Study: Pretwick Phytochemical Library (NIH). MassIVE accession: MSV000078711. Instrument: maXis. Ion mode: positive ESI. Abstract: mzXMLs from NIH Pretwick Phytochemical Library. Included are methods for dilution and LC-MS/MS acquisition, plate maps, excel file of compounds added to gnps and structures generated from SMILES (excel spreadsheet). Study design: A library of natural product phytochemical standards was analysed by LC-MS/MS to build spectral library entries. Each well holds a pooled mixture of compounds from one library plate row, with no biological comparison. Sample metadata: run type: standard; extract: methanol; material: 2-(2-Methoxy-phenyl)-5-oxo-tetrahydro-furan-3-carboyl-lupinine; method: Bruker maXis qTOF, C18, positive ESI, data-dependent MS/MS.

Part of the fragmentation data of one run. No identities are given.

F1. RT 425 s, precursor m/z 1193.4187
strong (>30%): 679.4149
medium (5-30%): 680.4194 537.3928 538.3983 681.4211 283.2747 393.8004 540.3784 302.8908 457.3504 540.4154 593.7919 558.7842 310.1488

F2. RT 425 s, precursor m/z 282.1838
strong (>30%): 240.2620 100.0788 95.0863 139.1125 97.1000 135.1111 111.0839 149.1365 150.1358 208.2028 112.0899 121.1010 164.0850 198.2280

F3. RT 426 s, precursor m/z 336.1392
strong (>30%): 224.1273 195.0886
medium (5-30%): 150.0911 194.0807 225.1311 152.1081 196.0927

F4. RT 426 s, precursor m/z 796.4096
strong (>30%): 143.0165
medium (5-30%): 329.2102 115.0221 161.0233 145.0090 144.0212 265.2522 330.2071 332.2283 320.9529 142.8257
weak (<5%): 184.2027 347.2162 101.0982

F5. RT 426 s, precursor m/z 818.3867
strong (>30%): 537.3919 538.3965
medium (5-30%): 539.3986
weak (<5%): 534.3385

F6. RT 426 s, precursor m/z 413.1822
strong (>30%): 280.2348 159.1236 224.9922 143.0851 121.0992 172.9905 227.9303 217.1007 120.8452 383.9925 371.1650 411.3703

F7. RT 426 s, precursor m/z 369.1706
strong (>30%): 183.1831 158.0634 140.9812 359.1738 255.2344 225.1892 303.8096 324.3273 352.3866 364.2953
medium (5-30%): 367.2986

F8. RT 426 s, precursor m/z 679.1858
strong (>30%): 537.3992 538.4069 229.1458 203.0401 395.2949 677.4731 327.2230 393.2478 545.3126 409.0887 349.1813 419.0716 677.3698 677.4042

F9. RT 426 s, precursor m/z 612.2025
strong (>30%): 240.9597 101.8640 596.4238 233.1278 252.0489 262.8741 287.1233 199.1875 545.4520 283.1810 330.2433 198.1243 265.1086 220.1878

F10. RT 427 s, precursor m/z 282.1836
strong (>30%): 108.0852 114.0942 198.2169 97.1016 123.1184 97.0657 95.0887 96.0909 156.1300 100.0603 240.1788 264.2758 98.0675 107.0836

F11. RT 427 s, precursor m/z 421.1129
strong (>30%): 309.1299 153.0530 365.1963 341.2675 171.0667
medium (5-30%): 310.1370 172.1513 125.0580 212.2659 248.1147 267.1217 151.0738 180.0931 184.8977

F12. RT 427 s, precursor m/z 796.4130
strong (>30%): 143.0149
medium (5-30%): 329.2144 282.2844 105.1299 142.1226 161.0293 517.3760 135.1122 265.2565 749.3812 466.1695 537.4133 218.9404 535.4214

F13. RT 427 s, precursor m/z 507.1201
strong (>30%): 197.0813 179.0681 151.0771 396.1763 447.2699
medium (5-30%): 505.3297 133.0662 335.1487 189.0615 197.1116 150.1456 153.0519 334.2048 188.0639

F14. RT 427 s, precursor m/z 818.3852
strong (>30%): 537.3928 421.2503 538.3966
medium (5-30%): 539.3970 422.2564 421.2963 308.1370 369.2176 767.7220 309.1300 437.1987 292.8272 400.4320 305.1711

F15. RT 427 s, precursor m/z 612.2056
strong (>30%): 488.3249 537.3989 546.2380 156.9794 178.9465 283.1342 539.3333 560.8473 608.9122 283.2574 448.2835 282.2843 610.2881 290.1394

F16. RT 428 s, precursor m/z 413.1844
strong (>30%): 153.0575 183.0700 211.0556 128.9810 193.0911 352.3568 366.4258 123.0806 317.2945 367.9666 396.4355 178.1194 243.1086 293.2088

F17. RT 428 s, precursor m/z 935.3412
strong (>30%): 421.2562
medium (5-30%): 422.2590 537.3937 153.0525 538.4014 309.1314

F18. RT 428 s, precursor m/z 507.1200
strong (>30%): 179.0718 197.0824 133.0627 447.2625 239.0957 363.2595 339.8611 171.0851 276.1190 451.2360 448.2952 223.1255 97.0317 125.8674

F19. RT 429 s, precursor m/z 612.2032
strong (>30%): 554.4044 193.0533 493.2680 329.1343 277.1617 281.0553 250.1380 128.9947 420.1648 578.8298 357.1892 385.0507 184.8816 311.1737

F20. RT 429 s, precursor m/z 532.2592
strong (>30%): 143.0134 343.2524 181.1284 404.1968 105.0017 137.0602 241.1454 443.3337 463.1949 115.0210 185.8896 219.1409 253.1595 243.9505

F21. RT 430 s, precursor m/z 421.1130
strong (>30%): 153.0530 309.1295 125.0592 154.0611
medium (5-30%): 249.1098 172.0616 171.0675 329.2242 149.0259 114.8374 155.0627 249.2194 306.1767 248.0990

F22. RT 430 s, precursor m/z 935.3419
strong (>30%): 421.2553
medium (5-30%): 422.2576 537.3907 153.0549 538.3987 423.2647
weak (<5%): 309.1302 171.0660 539.3958

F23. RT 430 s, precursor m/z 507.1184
strong (>30%): 505.3336 161.0627 197.0774 179.0727 151.0738 133.0648 393.2028 445.3050 447.2752 504.3301 133.1024 252.1595 236.1265 129.9979

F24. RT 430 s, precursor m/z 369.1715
strong (>30%): 127.0512 149.1352 324.3315 198.0571 269.1520 129.0647 270.1292 284.9657
medium (5-30%): 260.9931

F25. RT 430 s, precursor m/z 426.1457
strong (>30%): 161.1284 126.0638 161.0500 283.8580 424.4834 246.2123 252.1089 385.1752 182.1126 368.4401 165.9462

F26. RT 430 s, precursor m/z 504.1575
strong (>30%): 197.0841 501.3515 502.3751 388.2829 332.1884 276.1220 342.2425 306.7097 498.2440 135.0792 293.1678 105.0728 237.1257 392.1042

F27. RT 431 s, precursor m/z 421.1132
strong (>30%): 153.0541 125.0591 361.2282 171.0643
medium (5-30%): 135.0446 309.1301 107.0496 154.0581 97.0653 109.0641 126.0626 227.1268 119.8496 140.9930

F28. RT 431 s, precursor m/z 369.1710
strong (>30%): 254.0752 281.8129 142.9518 325.4039 240.1479 237.9078 223.0946 165.0629 142.1581 364.7209 210.0794 301.9738 324.3026 125.9275

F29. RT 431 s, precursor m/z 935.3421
strong (>30%): 421.2556
medium (5-30%): 422.2592 537.3942 171.0650 153.0547 423.2606 538.3901
weak (<5%): 227.1263

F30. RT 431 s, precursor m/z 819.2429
strong (>30%): 421.2547 422.2577
medium (5-30%): 537.3883 153.0529 171.0629 538.3912 305.1574 539.3965 249.1139 423.2608
weak (<5%): 154.0581 361.2268 189.0833 309.2419

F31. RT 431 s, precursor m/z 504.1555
strong (>30%): 393.2121 179.0702 181.1228 502.3254 392.2009 501.3729 444.3038 184.8880 197.0819 447.2552 394.2313 105.0707 121.0641 161.0538

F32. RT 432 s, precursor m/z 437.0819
strong (>30%): 189.0820 125.1025 164.9990 324.1772 171.1109 180.9515 135.1214 177.1645 268.1831 184.8814 291.0622 118.9623 202.0969 369.3001

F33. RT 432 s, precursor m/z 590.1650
strong (>30%): 205.0849 534.3333 223.0966 280.1548 530.3409 161.0980 528.3161 179.0776 162.1073 588.4744 259.7310 384.2462
medium (5-30%): 533.3050 232.8513

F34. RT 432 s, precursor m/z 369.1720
strong (>30%): 226.1102 97.9710 197.0781 282.2877 213.0583 268.2745 344.2817 212.9973 172.1357 342.1837
medium (5-30%): 366.1288 169.0993 252.2007

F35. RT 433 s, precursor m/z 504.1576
strong (>30%): 444.3026 236.1240 502.3126 501.3685 390.1943 191.1168 332.1845 254.1419 502.3700 370.0197 501.4211 154.0631 326.2410 162.1431

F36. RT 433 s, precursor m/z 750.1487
strong (>30%): 709.3756 710.3779 711.3713 712.3813 693.3411
medium (5-30%): 694.3588 489.1901 538.3917 695.3303 588.8898 631.4206 655.3102 218.1108 513.9594

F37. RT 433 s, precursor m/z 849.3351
strong (>30%): 537.3925 538.3971
medium (5-30%): 539.3931

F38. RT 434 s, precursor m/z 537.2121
strong (>30%): 369.2106 535.3295 149.1158 222.0702 195.1466 310.0826 203.1168 226.1940 477.7352 331.9274 366.1897 187.1180 422.1862 458.8035

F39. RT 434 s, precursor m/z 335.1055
strong (>30%): 168.0291
medium (5-30%): 149.0210 100.9082 169.0279 124.0430 195.0826 332.3264 264.0696 224.0944 225.0968 204.8222 331.1374

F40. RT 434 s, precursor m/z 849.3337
strong (>30%): 537.3935 538.3962
medium (5-30%): 539.3961
weak (<5%): 335.2202

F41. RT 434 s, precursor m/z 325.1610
strong (>30%): 144.9385 182.9435 180.9482 203.0005 191.0067 306.1175 141.9252 247.0094 116.9306 218.9787 115.0316 221.9842 281.2854 122.9415

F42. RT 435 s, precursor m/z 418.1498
strong (>30%): 416.2734 170.9860 192.1803 103.9111 306.1592 297.2749 149.0210 309.1335 153.0516 164.1080 362.2206 133.0978 196.8574 415.2224

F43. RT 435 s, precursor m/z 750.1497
strong (>30%): 709.3739 711.3762 710.3772
medium (5-30%): 693.3563 653.3162 695.3615 712.3838 709.4557 637.4036 117.0899 471.1762 642.2415 502.4333 191.1525

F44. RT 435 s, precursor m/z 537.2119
strong (>30%): 369.2096 115.0230 431.9463 500.9129 245.1298 499.7510
medium (5-30%): 121.0597 405.3375 453.5535 389.2560 424.2004 522.2583 157.1040 318.9486

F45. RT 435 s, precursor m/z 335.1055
strong (>30%): 168.0307 149.0210 197.1199 147.0740 165.1038 223.0915 224.0901 170.0425 224.1362
medium (5-30%): 140.0304 255.0468 169.0267 262.7515 201.8621

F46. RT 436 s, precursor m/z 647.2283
strong (>30%): 335.2169
medium (5-30%): 336.2222 153.0050 391.3011 144.0800 603.4066 481.3218 173.0402
weak (<5%): 335.2621 155.0155 337.1327 376.2899 152.1053 458.2705

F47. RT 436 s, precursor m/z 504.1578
strong (>30%): 444.3082 332.1826 236.1283 254.1400 163.1113 218.1201 190.1230 180.1417
medium (5-30%): 162.1237 216.0958 393.2123 234.1070 208.1341 389.2560

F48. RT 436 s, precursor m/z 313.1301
strong (>30%): 99.0457 127.0388
medium (5-30%): 171.0120 171.0302 200.0704 299.1375 116.9819 154.0630 173.0455 183.1023 123.0783 281.8930 162.1379 252.1784

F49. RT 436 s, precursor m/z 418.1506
strong (>30%): 306.1745 188.9574 234.1103 272.8871 295.3494 160.1168 185.1656 119.0795 309.1224 244.0248 304.1496 247.1625 358.7778 416.2813

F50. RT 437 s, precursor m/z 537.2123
strong (>30%): 369.2059 124.9466 173.0611 329.8598 331.7965 244.9801 213.9509 234.9972 247.2437 234.0828 365.2302 537.2139 526.0262 215.1782

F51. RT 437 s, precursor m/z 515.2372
strong (>30%): 143.0166 115.0225
medium (5-30%): 133.0297 404.1161 105.0007 141.0095 106.0891 139.0735 119.0196 151.0394 152.0365 354.8115 111.1184 193.0419

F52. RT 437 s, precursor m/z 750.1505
strong (>30%): 709.3751 711.3812 710.3787
medium (5-30%): 693.3463 712.3704 653.3218 710.1835 695.3361 711.5526 305.2264 537.3842 435.3235 655.3074 235.1315

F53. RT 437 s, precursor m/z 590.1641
strong (>30%): 216.1455 530.3478 244.1377 275.0381 131.0528 470.3145 149.1351 358.1969 531.3403 253.1463 147.0787 174.1310 209.0679 107.0485

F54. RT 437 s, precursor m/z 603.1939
strong (>30%): 537.3743 538.3949 437.3356 543.3770 537.4091 269.1534 313.1776 279.2092 346.2117 325.2101 219.1081
medium (5-30%): 555.4161 139.1181 334.2081

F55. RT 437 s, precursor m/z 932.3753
strong (>30%): 418.2909 537.3923
medium (5-30%): 538.3956 416.2736 539.3907 419.2958 421.2546 420.3046 153.0837 197.9758 241.2284 323.2495 418.3709 690.0620

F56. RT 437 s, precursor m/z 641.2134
strong (>30%): 606.3967 447.2934 283.2574 159.0733 155.0163 162.9396 198.0850 119.0035 252.1403 284.2503 391.3076 154.0014 158.9654 194.9296

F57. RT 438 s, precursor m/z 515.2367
strong (>30%): 143.0155 133.0340 115.0196
medium (5-30%): 213.0783 144.0195 513.4160 161.0248 105.0014 167.0709 185.0788 105.1236 145.0222 513.3632 142.9588

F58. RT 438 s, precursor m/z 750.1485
strong (>30%): 709.3817 710.3814 711.3817 712.3865
medium (5-30%): 693.3459 695.3455 655.3143 653.3181 664.1735 694.3464 709.7219 713.3762 709.4420 505.2355

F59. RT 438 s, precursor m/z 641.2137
strong (>30%): 137.0116 121.0110 639.4091 606.3955 283.2569 332.2026 373.2958 312.2940 339.1490 638.9059 633.3191 448.2956 579.4128 605.3756

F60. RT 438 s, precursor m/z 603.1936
strong (>30%): 537.3847 538.3916 543.3770 325.2121 539.4255 492.2817 521.3843 269.1497 353.1996 270.1583 429.2735 491.2846 97.1158 538.2382

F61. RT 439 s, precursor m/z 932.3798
strong (>30%): 537.3884 418.2906 538.3941 419.2908
medium (5-30%): 419.2957 184.8950 416.2784 267.1701 421.2570 252.8696 243.9438 216.9289 417.3374 321.1480

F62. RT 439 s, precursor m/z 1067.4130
strong (>30%): 553.2361 553.3653 555.3502 538.4040 554.3817 551.4030 537.3856 554.2534 216.9246 555.2726 347.8133 375.0860
medium (5-30%): 397.8192 550.3453

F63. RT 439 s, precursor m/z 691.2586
strong (>30%): 537.3722 689.4362 278.1469 605.4280 249.1682 173.0925 211.9787 333.2082 250.1312 543.2273 688.3271 381.2981 630.4265 254.0463

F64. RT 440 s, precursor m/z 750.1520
strong (>30%): 709.3802 711.3750 710.3860
medium (5-30%): 712.3823 694.3447 693.3360 333.0735 654.3156 631.4377 215.1809 632.4373 473.1212 623.6142 365.1461

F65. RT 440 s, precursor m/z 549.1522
strong (>30%): 378.2005 377.1889 225.0741 489.3086 437.2065 408.4160 136.0156 161.0598 207.0704 180.1008 117.9591 120.9741 111.0637 126.9186

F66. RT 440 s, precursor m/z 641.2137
strong (>30%): 121.0131 283.2610 639.4183 107.0999 391.1542 116.0560 391.3069 476.2090 123.0075 312.2937 175.9556 122.0162 143.0158 607.3884

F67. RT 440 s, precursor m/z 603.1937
strong (>30%): 537.3836 269.1497 521.3875 543.3810
medium (5-30%): 139.1226 545.3766 185.8864 223.1507 508.1362 292.1560 601.6934 241.1107 325.1950 418.2618

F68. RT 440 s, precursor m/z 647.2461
strong (>30%): 559.4800 610.3458 129.8865 215.7476 643.4309 243.2012 289.1870 346.1262 321.2020 400.7419 211.0519 645.4266 122.0118 391.3156

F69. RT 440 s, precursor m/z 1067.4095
strong (>30%): 537.3904 549.3436 553.2585 553.3680 554.3635 554.2593 538.3960
medium (5-30%): 267.1341 280.3076 435.9253 387.1691 492.1223 225.0694 549.4651

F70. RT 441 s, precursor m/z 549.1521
strong (>30%): 438.2142 207.0670 437.2177 276.1582 489.3277 265.0682 377.1993 490.3275 523.2910 319.2260 434.2489 336.1903 546.3957 195.1019

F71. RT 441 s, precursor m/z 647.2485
strong (>30%): 645.4991 193.1497 107.0568 194.0441 148.1184 121.0180 367.2488 403.3202 151.0345 356.8651 122.9855 232.9969 373.2874 591.3549

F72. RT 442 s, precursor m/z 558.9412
strong (>30%): 186.9055 556.3357 201.0907 355.0552 308.3673 125.1024 555.8429 217.0683 307.1139 343.2481 383.0802 206.0143 532.0275 421.2539

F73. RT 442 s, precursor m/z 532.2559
strong (>30%): 143.0184 245.1265 391.2845 210.0850 226.0650 341.7711 530.3533 530.4587 331.1660 123.1180 408.7704 255.2310 529.8406 107.0815

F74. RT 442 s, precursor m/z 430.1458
strong (>30%): 318.1607 111.0849 158.9680 225.1384 312.3118 427.3532 147.0426 373.0538 164.0110 172.9957 427.2967 310.2892 320.1689 120.0654

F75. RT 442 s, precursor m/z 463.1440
strong (>30%): 351.1793 371.2339 191.9953 318.9944 425.1888 405.2773 189.0477 249.1188 134.0016 352.1692 159.1311 361.2626 234.9942 377.4374

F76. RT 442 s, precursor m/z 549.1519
strong (>30%): 377.1896 489.3183 437.2104 276.1545 217.1177 258.1528 546.4014 490.3239
medium (5-30%): 243.0216 179.0739 208.0821 485.2811 166.0872 161.0954

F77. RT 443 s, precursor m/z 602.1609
strong (>30%): 274.1422 542.3434 228.1418 292.1563 246.1471 543.3397 370.2024 247.1426 431.2248 145.0624 538.4022 275.1537 200.1469 229.1116

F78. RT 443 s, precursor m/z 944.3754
strong (>30%): 430.2919 537.3904 431.2970 538.3920
medium (5-30%): 539.4004 435.2668 318.1670 432.3017
weak (<5%): 502.3080 269.1552

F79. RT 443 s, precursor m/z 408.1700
strong (>30%): 176.1021 121.0998 166.1219 177.1160 148.1102 134.0987 150.0880 194.1157 222.1116 106.0673 139.1158 130.0614 202.8813 152.0660

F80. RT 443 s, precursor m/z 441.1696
strong (>30%): 109.0660 181.0484 153.0530 135.0461 207.1329 97.0668 137.0647 132.8567 205.1868 125.0622
medium (5-30%): 108.0537 115.8633 131.0028 171.0614

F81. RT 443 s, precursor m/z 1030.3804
strong (>30%): 516.3284
medium (5-30%): 517.3310 344.1822 518.3380 248.1281 404.1993
weak (<5%): 519.3439 456.3035

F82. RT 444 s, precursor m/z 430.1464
strong (>30%): 318.1675 319.1667
medium (5-30%): 290.1632 270.8919 386.1837 175.0384 389.1540 258.8849 126.1063 178.8320 329.7625 97.0669 182.9004 353.7704

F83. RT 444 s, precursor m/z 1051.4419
strong (>30%): 537.3957 538.3967
medium (5-30%): 539.3943

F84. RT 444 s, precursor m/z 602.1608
strong (>30%): 292.1525 274.1448 246.1485 430.2188 228.1358 543.3527 542.3417 219.1396 201.1285 256.1346 146.0715 200.1439 482.3233 293.1629

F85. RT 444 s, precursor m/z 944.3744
strong (>30%): 430.2912 537.3893 431.2959
medium (5-30%): 538.3967 432.3018 435.2695 539.3997 318.1723
weak (<5%): 463.2948 540.3796

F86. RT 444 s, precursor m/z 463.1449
strong (>30%): 351.1686 351.2182 461.1981 270.9836 396.1383 222.0287 374.2890 269.1912 225.0310 461.3135 317.1350 455.7689 353.2054 352.1962

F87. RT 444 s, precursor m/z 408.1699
strong (>30%): 148.1131 176.1094 222.1147 194.1165 167.0994 121.1061 149.0939 163.1075 204.0987 107.0845 168.1003 158.0935 106.0635 195.1228

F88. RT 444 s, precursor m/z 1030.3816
strong (>30%): 516.3297 517.3347
medium (5-30%): 518.3294 456.3131 248.1322 266.1473 518.3622 404.2045 537.3889 575.3581 430.3097 518.2319 457.2913 124.1139

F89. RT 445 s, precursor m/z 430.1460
strong (>30%): 318.1710 311.2968 427.3365
medium (5-30%): 153.0865 149.0577 319.1674 312.2950 113.0487 195.0718 428.3381 262.1104 294.2120 374.2225 224.9657

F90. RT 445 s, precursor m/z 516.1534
strong (>30%): 248.1288 143.0168 266.1375 202.1235 456.3095 344.1797 230.1188 115.0226 175.1130 457.3139 404.2013
medium (5-30%): 345.1817 220.1347 174.1231

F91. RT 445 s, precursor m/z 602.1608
strong (>30%): 542.3473 246.1481 431.2460 228.1386 292.1544 482.3184 543.3684 274.1452 430.2186 229.1268 537.3940 366.2285 279.1993 201.1283
